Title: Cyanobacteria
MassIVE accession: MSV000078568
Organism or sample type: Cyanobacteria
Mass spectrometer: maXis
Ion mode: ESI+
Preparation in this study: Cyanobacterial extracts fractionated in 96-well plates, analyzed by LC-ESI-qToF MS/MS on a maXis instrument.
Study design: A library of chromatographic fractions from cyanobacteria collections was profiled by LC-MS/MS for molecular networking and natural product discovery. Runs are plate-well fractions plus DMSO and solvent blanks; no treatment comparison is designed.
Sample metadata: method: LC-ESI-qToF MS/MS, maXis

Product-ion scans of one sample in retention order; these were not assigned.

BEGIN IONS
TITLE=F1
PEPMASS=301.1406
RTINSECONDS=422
90.977 7
93.068 7
133.100 7
137.094 7
203.117 9
214.916 6
216.908 6
220.928 6
225.908 8
248.935 7
258.880 6
258.925 6
259.282 8
260.217 6
261.935 7
263.257 7
291.894 7
298.261 8
299.165 25
299.194 7
299.306 6
301.141 100
END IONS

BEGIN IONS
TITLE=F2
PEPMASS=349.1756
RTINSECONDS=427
107.082 7
135.118 6
163.061 6
163.120 7
181.021 7
194.933 6
220.925 7
242.127 7
249.167 8
259.194 8
261.153 11
268.090 7
273.126 6
290.891 6
292.168 6
300.874 6
309.231 7
311.127 6
333.287 6
343.285 6
347.212 22
349.178 100
END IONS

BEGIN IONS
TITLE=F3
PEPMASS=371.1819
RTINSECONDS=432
119.048 7
120.088 7
150.106 8
187.055 7
197.022 6
209.175 8
213.123 7
234.873 8
241.233 8
260.089 9
263.964 7
288.740 8
298.913 6
317.684 6
323.256 8
328.113 7
333.252 10
369.127 10
369.177 7
369.252 7
369.293 7
371.183 100
END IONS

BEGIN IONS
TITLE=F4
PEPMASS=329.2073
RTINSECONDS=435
95.087 4
98.977 4
119.085 3
124.961 4
151.058 4
162.102 3
177.095 4
195.113 4
201.165 4
211.010 3
237.222 5
249.114 4
282.282 4
286.306 14
291.914 4
293.198 3
318.149 3
319.948 4
327.108 5
327.193 4
327.224 5
329.208 100
END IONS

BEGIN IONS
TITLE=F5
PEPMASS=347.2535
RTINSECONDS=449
135.118 9
139.075 8
140.961 9
144.930 8
177.135 9
218.894 7
220.153 7
234.163 7
235.137 15
261.153 8
267.190 11
270.321 7
275.149 7
277.100 7
291.142 8
302.893 8
303.230 8
306.050 7
317.194 7
345.201 8
345.238 11
347.254 100
END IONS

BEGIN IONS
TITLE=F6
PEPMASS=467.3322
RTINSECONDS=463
135.054 7
179.104 6
202.095 9
217.137 5
247.152 6
266.168 6
285.977 7
315.174 6
326.259 7
330.909 6
342.895 6
355.848 5
380.845 8
381.459 6
392.137 6
399.236 8
402.839 6
413.236 6
416.726 6
424.203 6
465.086 6
467.333 100
END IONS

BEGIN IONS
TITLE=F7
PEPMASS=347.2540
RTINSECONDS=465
123.115 6
149.047 7
151.080 7
161.057 7
175.109 6
183.110 7
187.150 7
219.141 6
229.192 6
235.127 14
268.224 9
280.890 7
295.078 7
299.264 7
304.104 6
307.208 6
309.182 7
333.390 6
334.714 9
335.210 8
345.165 7
347.255 100
END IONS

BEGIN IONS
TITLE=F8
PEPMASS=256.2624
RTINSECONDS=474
102.092 2
110.106 2
113.060 2
139.143 2
142.975 2
153.125 2
169.159 2
191.070 2
195.912 2
207.174 2
214.922 2
214.995 2
222.989 2
226.129 2
229.147 2
231.061 2
234.148 2
237.182 2
240.103 2
241.184 2
247.149 2
256.264 100
END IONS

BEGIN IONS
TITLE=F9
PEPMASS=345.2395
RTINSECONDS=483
124.150 12
149.086 9
156.137 13
175.025 9
234.105 11
246.161 9
276.935 9
279.235 10
294.737 10
317.209 12
321.134 10
322.720 13
322.867 10
323.160 11
324.238 9
340.393 9
343.186 9
343.225 39
345.240 100
END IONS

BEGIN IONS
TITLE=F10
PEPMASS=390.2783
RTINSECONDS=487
93.064 10
108.077 10
159.113 12
173.131 35
174.147 13
176.072 9
185.138 10
205.156 10
265.195 9
280.160 11
323.099 8
336.242 12
345.246 7
351.181 10
352.241 10
367.356 10
373.235 12
388.238 10
390.279 100
END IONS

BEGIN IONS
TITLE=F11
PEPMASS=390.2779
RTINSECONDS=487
131.084 11
132.083 6
136.084 5
161.128 6
171.058 5
173.131 21
174.137 14
185.133 6
207.173 6
213.160 6
231.100 5
233.147 6
253.040 5
281.200 5
303.899 5
307.919 5
320.902 5
323.116 5
325.105 6
345.249 5
387.296 5
390.278 100
END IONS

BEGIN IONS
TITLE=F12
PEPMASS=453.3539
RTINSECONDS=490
176.075 6
232.106 5
243.132 6
259.028 6
283.076 6
288.919 5
347.257 5
348.969 7
361.263 6
362.934 6
369.259 7
395.150 5
408.229 6
409.384 5
412.262 17
413.251 9
414.245 7
421.085 6
430.275 11
431.249 6
450.290 6
453.354 100
END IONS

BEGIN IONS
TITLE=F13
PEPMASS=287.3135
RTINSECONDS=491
109.100 20
136.006 15
149.133 18
202.120 18
220.934 31
225.878 17
238.053 16
268.301 16
287.312 100
END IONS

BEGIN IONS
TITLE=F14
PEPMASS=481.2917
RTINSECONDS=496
147.088 10
156.102 8
207.136 8
209.138 12
243.138 8
259.140 8
276.955 8
282.986 8
298.913 8
312.111 9
345.249 10
348.891 8
367.151 8
423.195 11
425.228 13
434.807 9
438.880 9
461.202 8
479.251 18
479.339 8
479.755 8
481.290 100
END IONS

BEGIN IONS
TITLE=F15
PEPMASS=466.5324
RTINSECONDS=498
109.068 7
226.953 7
233.126 6
242.289 6
270.963 7
274.127 8
288.922 6
297.147 6
300.208 7
303.691 8
353.267 6
382.198 6
384.192 8
400.099 6
407.204 6
424.198 7
433.268 7
435.355 6
463.281 12
464.292 12
464.416 7
466.533 100
END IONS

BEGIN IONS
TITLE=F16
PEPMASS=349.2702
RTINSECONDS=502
148.089 4
155.030 4
181.101 4
205.198 3
237.123 3
238.041 4
249.023 3
256.229 3
270.877 4
292.111 3
300.242 4
303.184 3
306.172 3
308.059 4
324.255 4
328.891 4
331.235 4
331.702 4
346.238 4
347.199 3
347.255 11
349.271 100
END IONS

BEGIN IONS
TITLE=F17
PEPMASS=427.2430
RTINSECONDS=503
113.997 9
158.968 9
193.161 7
195.033 11
226.950 18
283.116 8
288.921 12
289.928 10
299.884 7
301.142 26
334.128 11
359.227 7
361.188 8
384.186 11
385.204 8
394.063 7
398.222 10
409.263 8
409.856 8
425.235 7
425.288 13
427.245 100
END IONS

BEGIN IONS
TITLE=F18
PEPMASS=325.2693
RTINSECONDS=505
160.134 7
167.921 7
227.883 6
233.844 14
236.168 7
287.321 5
299.895 6
305.184 6
310.138 6
323.222 8
325.271 100
END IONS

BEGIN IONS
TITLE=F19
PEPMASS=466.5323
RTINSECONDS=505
69.102 8
135.051 8
177.162 8
194.938 10
232.922 7
242.290 7
260.934 6
282.189 9
358.202 6
364.186 7
365.212 7
367.017 8
381.346 6
391.180 6
391.231 10
405.868 9
423.252 7
425.252 6
448.227 6
463.286 11
464.286 18
466.534 100
END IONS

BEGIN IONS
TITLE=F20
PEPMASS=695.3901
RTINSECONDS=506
170.029 9
218.912 6
218.950 6
226.953 20
277.140 8
288.921 6
346.230 14
356.905 6
381.190 7
386.372 6
459.846 6
492.891 11
512.858 7
523.510 23
524.519 11
607.303 6
639.291 8
662.465 6
681.944 8
692.456 8
693.473 9
695.391 100
END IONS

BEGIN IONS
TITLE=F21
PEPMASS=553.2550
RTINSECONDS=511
140.067 3
169.101 3
187.145 3
226.950 4
235.114 3
235.135 3
250.221 4
263.121 3
279.241 3
306.148 3
309.720 3
352.188 3
359.857 3
374.859 3
419.191 7
456.166 3
489.243 3
489.943 3
526.359 3
527.990 3
534.306 3
553.255 100
END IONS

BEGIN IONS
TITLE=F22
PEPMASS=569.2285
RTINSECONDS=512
141.068 4
158.962 4
226.951 5
228.060 3
233.107 4
249.101 3
290.705 4
312.192 4
313.272 4
331.227 4
338.900 4
345.087 4
362.928 10
445.231 4
461.838 4
487.453 4
511.777 5
514.261 4
526.862 4
536.356 4
552.320 5
569.228 100
END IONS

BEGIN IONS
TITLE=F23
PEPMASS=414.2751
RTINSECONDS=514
95.083 4
125.092 3
134.998 3
135.056 4
145.101 3
192.956 3
210.929 3
218.997 4
224.996 3
231.927 4
254.280 3
273.027 5
301.139 5
302.205 4
304.319 3
315.305 4
356.223 3
358.168 3
381.156 3
393.233 3
411.307 3
414.277 100
END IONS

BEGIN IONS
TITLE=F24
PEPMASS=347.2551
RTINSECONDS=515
126.031 6
214.913 7
237.075 7
244.885 7
271.110 6
271.133 9
275.116 8
278.892 6
290.240 8
307.211 6
319.958 8
335.742 10
344.023 6
345.192 7
345.238 36
347.254 100
END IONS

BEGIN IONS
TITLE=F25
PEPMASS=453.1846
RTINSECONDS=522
183.097 7
191.150 7
218.935 6
252.132 7
253.192 6
263.152 9
267.110 7
274.169 6
307.267 6
308.126 11
338.893 7
367.234 7
372.893 7
381.295 9
414.178 7
449.302 7
450.308 10
450.932 6
451.175 8
451.272 13
451.321 7
453.186 100
END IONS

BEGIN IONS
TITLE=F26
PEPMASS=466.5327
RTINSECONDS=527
121.041 4
135.057 5
187.110 3
216.135 3
220.931 3
229.116 3
243.939 3
297.154 3
312.846 3
330.240 3
330.908 4
336.253 3
402.268 3
424.278 3
445.272 5
446.274 3
463.280 18
463.336 3
464.287 23
464.340 3
464.459 3
466.534 100
END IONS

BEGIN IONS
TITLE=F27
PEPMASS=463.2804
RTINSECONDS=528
91.053 6
127.077 7
219.174 8
223.128 6
226.953 6
249.117 7
312.319 7
334.915 5
339.234 6
351.219 7
356.922 6
361.203 5
390.161 6
394.205 7
407.239 6
414.296 6
423.306 7
430.266 8
441.101 6
445.273 8
461.320 6
463.280 100
END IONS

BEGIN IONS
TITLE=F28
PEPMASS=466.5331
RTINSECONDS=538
194.933 2
199.115 3
201.083 3
214.263 3
226.951 3
238.078 3
242.280 5
254.086 2
287.173 3
303.167 3
335.330 3
337.213 2
344.847 3
382.065 3
384.415 2
398.826 4
401.295 4
445.794 3
448.374 3
463.439 3
464.540 3
466.534 100
END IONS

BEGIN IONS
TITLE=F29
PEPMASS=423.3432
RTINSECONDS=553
111.077 3
128.159 3
139.042 3
144.926 3
145.106 4
158.968 4
169.096 3
193.156 3
220.940 5
280.927 4
288.920 6
311.198 3
330.895 3
351.174 3
355.004 3
357.201 3
365.152 5
388.265 4
390.173 3
407.265 4
421.312 3
423.346 100
END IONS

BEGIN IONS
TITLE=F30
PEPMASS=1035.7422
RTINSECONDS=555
193.158 4
226.955 4
313.272 4
430.906 4
439.259 4
447.267 4
481.378 4
503.312 4
635.854 4
641.417 4
664.783 4
737.572 4
750.362 4
758.511 4
759.540 10
760.559 6
761.646 4
779.515 5
780.484 4
1011.388 6
1031.738 4
1035.748 100
END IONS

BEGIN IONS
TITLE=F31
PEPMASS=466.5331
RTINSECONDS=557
144.930 3
163.066 2
226.956 2
242.927 2
335.148 2
336.161 2
351.260 2
357.148 2
375.855 2
378.991 2
391.224 4
391.286 3
392.239 3
403.364 2
404.226 2
417.274 2
421.187 2
423.305 2
432.296 12
439.864 2
445.365 3
466.534 100
END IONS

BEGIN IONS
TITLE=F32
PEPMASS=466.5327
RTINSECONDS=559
145.098 3
172.109 4
221.102 3
242.285 4
259.916 3
260.073 3
327.933 4
334.900 4
353.194 6
393.237 3
401.159 4
408.245 3
414.336 3
421.191 4
422.229 4
431.266 4
433.320 3
466.535 100
END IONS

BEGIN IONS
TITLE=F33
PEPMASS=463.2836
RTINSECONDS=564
127.003 48
158.963 79
204.134 44
208.074 36
226.951 43
231.133 31
260.998 40
309.154 39
320.849 46
391.224 48
393.288 34
417.282 39
443.264 34
460.273 35
461.312 37
463.284 100
END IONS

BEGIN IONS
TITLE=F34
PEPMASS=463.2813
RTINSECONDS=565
128.948 6
135.057 13
162.942 6
207.103 7
242.297 5
254.121 7
255.136 4
341.311 6
417.673 5
421.922 5
423.223 5
424.985 5
428.225 6
444.451 6
459.202 8
460.327 6
460.777 7
461.322 9
461.410 6
463.282 100
END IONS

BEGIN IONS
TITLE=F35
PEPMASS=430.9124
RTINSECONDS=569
135.053 8
147.119 8
158.962 22
218.923 7
226.952 100
228.948 8
229.125 8
232.160 8
235.129 8
237.120 9
320.871 9
321.045 9
333.204 11
349.140 9
364.216 7
367.238 9
373.212 9
373.746 9
428.228 8
428.900 10
429.230 8
429.312 7
END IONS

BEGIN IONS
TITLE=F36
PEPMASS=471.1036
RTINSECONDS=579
116.053 6
128.143 3
129.143 2
133.081 2
172.116 23
180.120 2
268.018 3
270.020 2
287.044 2
288.035 4
325.243 2
334.817 2
369.156 2
397.163 2
404.925 2
418.081 2
466.861 2
467.533 3
467.786 2
468.539 10
469.555 2
471.107 100
END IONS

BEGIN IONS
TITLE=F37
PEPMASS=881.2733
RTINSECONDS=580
116.054 8
172.113 25
189.160 5
202.095 4
210.080 4
268.029 5
286.048 4
291.198 5
366.671 4
368.029 4
471.104 100
472.110 33
473.101 69
474.049 4
474.112 7
475.109 18
476.102 6
607.820 4
620.675 4
664.383 4
709.643 4
825.237 4
END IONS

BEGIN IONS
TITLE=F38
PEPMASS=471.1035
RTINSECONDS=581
116.052 4
117.056 2
123.086 2
172.115 19
173.117 4
226.950 2
231.134 2
252.879 2
266.207 2
267.020 2
268.024 2
281.114 2
286.031 2
288.033 3
356.059 2
442.281 2
446.779 2
467.539 5
467.791 2
468.542 9
469.550 3
471.105 100
END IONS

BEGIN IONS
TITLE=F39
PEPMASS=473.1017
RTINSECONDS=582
116.055 11
123.115 4
128.144 7
163.117 3
172.114 25
173.120 5
174.110 4
196.054 4
245.078 4
270.017 4
277.190 4
286.035 9
288.034 6
336.947 4
361.831 3
361.892 4
363.336 4
446.194 4
470.234 3
471.104 100
471.334 9
473.102 59
END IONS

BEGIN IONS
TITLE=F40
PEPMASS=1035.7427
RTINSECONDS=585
95.095 4
135.123 4
149.132 3
225.142 3
226.951 3
248.194 5
260.211 4
263.235 3
313.300 3
333.252 4
353.048 4
408.165 4
409.191 3
430.918 6
758.527 4
759.533 11
760.551 9
779.506 5
779.557 6
1005.023 3
1030.768 3
1035.746 100
END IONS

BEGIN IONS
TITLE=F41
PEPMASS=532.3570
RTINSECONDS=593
163.145 7
211.120 9
226.949 26
230.039 8
292.173 7
308.206 9
323.135 7
333.127 9
362.931 10
364.691 8
373.205 8
379.921 8
385.735 11
453.764 9
465.218 16
489.795 8
497.315 10
526.364 10
529.366 10
529.882 14
530.486 7
532.357 100
END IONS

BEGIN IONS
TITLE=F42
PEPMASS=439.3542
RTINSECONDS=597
119.100 12
121.065 8
121.100 8
135.120 8
157.104 7
175.148 17
189.171 10
199.118 11
219.139 7
230.206 7
238.954 8
260.892 7
278.893 7
293.061 8
301.209 7
374.174 8
386.345 6
401.262 7
420.832 9
424.035 7
436.486 7
439.358 100
END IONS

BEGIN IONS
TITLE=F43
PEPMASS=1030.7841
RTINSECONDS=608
177.053 59
226.950 55
279.236 54
297.282 56
315.270 49
317.057 56
325.279 55
332.062 51
333.257 58
365.287 60
417.198 49
475.378 50
486.769 54
495.565 52
498.902 54
550.742 59
553.829 61
574.859 56
759.532 95
779.502 75
918.825 100
937.446 51
END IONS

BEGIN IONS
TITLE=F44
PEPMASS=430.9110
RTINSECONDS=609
158.965 12
182.890 6
199.135 5
226.952 100
227.097 5
227.957 18
228.948 5
250.880 8
252.880 8
294.935 6
320.881 8
362.940 4
389.249 5
390.177 7
391.221 4
427.299 6
428.233 10
429.243 3
429.308 5
429.383 6
END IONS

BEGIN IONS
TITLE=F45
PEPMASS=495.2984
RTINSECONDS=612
158.965 5
220.940 2
226.951 10
258.297 2
264.861 2
271.310 2
314.814 2
362.924 2
363.032 2
381.159 1
414.146 2
415.264 1
419.261 2
449.285 2
452.480 2
475.314 2
476.986 2
484.697 2
492.549 3
493.439 2
493.543 2
495.299 100
END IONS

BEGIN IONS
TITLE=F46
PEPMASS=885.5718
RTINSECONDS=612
121.095 4
158.965 7
226.946 9
227.979 4
301.140 6
354.212 4
410.477 6
411.474 7
413.264 38
414.271 11
458.763 4
466.528 6
492.549 5
494.567 13
495.300 100
495.567 8
496.305 25
497.199 5
497.298 7
497.361 4
883.550 5
883.609 4
END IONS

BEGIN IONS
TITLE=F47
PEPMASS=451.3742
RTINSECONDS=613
172.109 6
185.887 7
209.164 5
226.947 5
229.083 5
330.793 5
350.804 6
405.299 5
413.269 24
414.268 15
449.341 4
451.375 100
END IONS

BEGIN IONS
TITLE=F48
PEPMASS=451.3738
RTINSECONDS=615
129.066 7
200.240 7
254.118 9
313.026 7
322.334 8
339.337 6
340.374 7
413.261 5
414.137 8
444.518 7
449.281 8
451.375 100
END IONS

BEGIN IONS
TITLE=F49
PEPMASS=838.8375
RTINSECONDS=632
226.950 100
227.962 7
265.967 8
298.913 6
304.889 10
362.930 8
363.932 8
430.912 21
431.928 6
566.888 24
567.874 9
579.588 8
614.595 7
634.877 11
702.869 12
707.058 7
770.814 11
771.792 7
771.853 7
772.650 6
835.480 7
836.643 6
END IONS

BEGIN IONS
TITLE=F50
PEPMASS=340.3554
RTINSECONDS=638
97.101 9
170.159 6
182.895 7
184.887 6
209.164 6
245.194 5
302.216 6
326.201 6
338.271 5
338.340 5
340.358 100
END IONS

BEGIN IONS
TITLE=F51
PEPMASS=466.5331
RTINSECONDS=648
158.959 4
170.986 2
173.192 2
217.075 2
243.278 2
275.876 2
299.819 2
330.938 2
331.123 3
333.827 2
353.808 4
362.932 2
369.729 2
383.078 3
387.296 2
396.385 2
430.913 2
435.276 2
452.705 2
462.476 2
464.189 2
466.535 100
END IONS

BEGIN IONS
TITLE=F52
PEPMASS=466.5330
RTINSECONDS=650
226.947 4
228.948 5
242.276 5
242.301 6
284.814 5
328.881 4
332.825 6
363.252 4
379.852 4
426.271 5
426.999 5
430.910 6
466.533 100
END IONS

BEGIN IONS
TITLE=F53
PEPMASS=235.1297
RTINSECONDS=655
94.133 8
108.938 6
124.921 9
135.052 15
177.087 7
193.111 8
210.897 7
220.887 5
233.114 6
235.131 100
END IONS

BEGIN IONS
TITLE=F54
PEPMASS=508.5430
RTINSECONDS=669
136.108 4
158.964 4
210.114 5
226.956 6
242.288 5
256.267 7
268.306 4
284.294 8
286.337 5
305.184 4
346.797 4
437.130 4
439.154 4
441.296 11
465.309 4
465.515 4
474.290 5
485.903 4
497.710 5
505.444 4
506.560 5
508.545 100
END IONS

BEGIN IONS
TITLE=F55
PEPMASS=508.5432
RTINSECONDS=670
97.097 4
190.902 4
243.091 4
246.882 4
256.262 5
268.987 5
270.311 4
284.293 7
285.299 4
299.302 4
312.329 4
354.375 4
411.077 4
439.363 4
441.297 6
443.298 5
472.744 4
492.352 4
505.310 4
506.339 4
506.562 4
508.546 100
END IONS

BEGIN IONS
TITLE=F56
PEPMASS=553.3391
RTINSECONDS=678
121.096 7
159.122 7
162.942 6
171.112 7
187.156 7
237.121 6
267.169 6
276.952 6
278.212 6
284.817 7
305.242 6
314.355 8
355.228 6
420.382 6
420.884 8
442.222 7
460.365 6
482.186 6
497.278 100
498.282 25
508.543 11
551.429 10
END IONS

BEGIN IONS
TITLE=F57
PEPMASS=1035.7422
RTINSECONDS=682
158.998 3
226.949 11
270.980 3
294.949 4
362.922 6
430.912 4
490.813 3
495.551 4
498.905 4
530.544 3
531.533 4
570.886 3
585.449 3
587.521 3
759.551 6
760.548 3
890.670 3
906.876 4
948.201 3
967.834 3
974.805 3
1035.750 100
END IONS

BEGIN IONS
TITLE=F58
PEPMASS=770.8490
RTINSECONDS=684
146.124 11
158.964 13
226.950 100
269.128 8
294.941 8
362.925 33
404.919 8
430.916 24
458.333 8
494.560 7
498.899 34
498.994 8
499.896 12
501.826 8
566.886 19
634.871 17
661.789 7
663.777 9
694.927 7
703.884 7
733.675 7
768.119 7
END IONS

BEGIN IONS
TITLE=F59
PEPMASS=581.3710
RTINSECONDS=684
107.968 29
153.049 27
206.167 31
226.951 68
242.936 27
247.130 27
254.280 30
256.969 27
257.112 29
317.174 30
391.227 27
442.310 27
452.353 28
464.527 26
492.555 27
495.569 25
536.585 37
538.373 27
548.846 29
563.476 27
576.854 27
581.370 100
END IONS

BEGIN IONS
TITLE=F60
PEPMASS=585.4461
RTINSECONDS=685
107.968 6
175.101 6
226.943 8
243.949 11
281.895 6
290.844 7
334.172 8
342.976 7
379.064 6
379.902 7
404.903 7
428.229 6
430.902 6
450.197 9
529.381 15
530.386 6
530.803 6
531.386 6
582.618 6
583.302 8
583.431 84
585.448 100
END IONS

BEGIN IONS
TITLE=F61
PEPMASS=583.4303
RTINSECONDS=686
107.963 6
158.965 7
165.101 9
191.180 7
226.950 13
270.317 8
285.956 7
311.929 10
313.290 7
362.930 8
427.303 6
447.897 12
486.373 7
510.859 7
513.430 6
535.430 8
547.350 7
548.370 7
580.639 19
581.413 8
581.642 14
583.434 100
END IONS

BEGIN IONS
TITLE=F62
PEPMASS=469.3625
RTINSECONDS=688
116.055 4
172.112 4
197.976 4
226.946 7
230.967 4
242.282 5
265.962 7
268.026 4
268.959 8
286.027 4
288.030 4
331.300 6
350.812 5
413.770 5
413.899 4
466.532 56
467.294 9
467.381 7
467.537 33
467.755 5
467.800 5
469.366 100
END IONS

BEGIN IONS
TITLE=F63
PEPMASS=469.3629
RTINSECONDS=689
116.056 7
132.987 6
162.968 6
172.118 20
226.255 8
226.955 7
268.942 7
270.086 9
286.037 7
294.884 7
340.210 8
379.910 6
390.393 8
421.747 7
429.252 6
447.326 6
464.447 8
466.534 75
467.296 7
467.366 12
467.538 64
469.365 100
END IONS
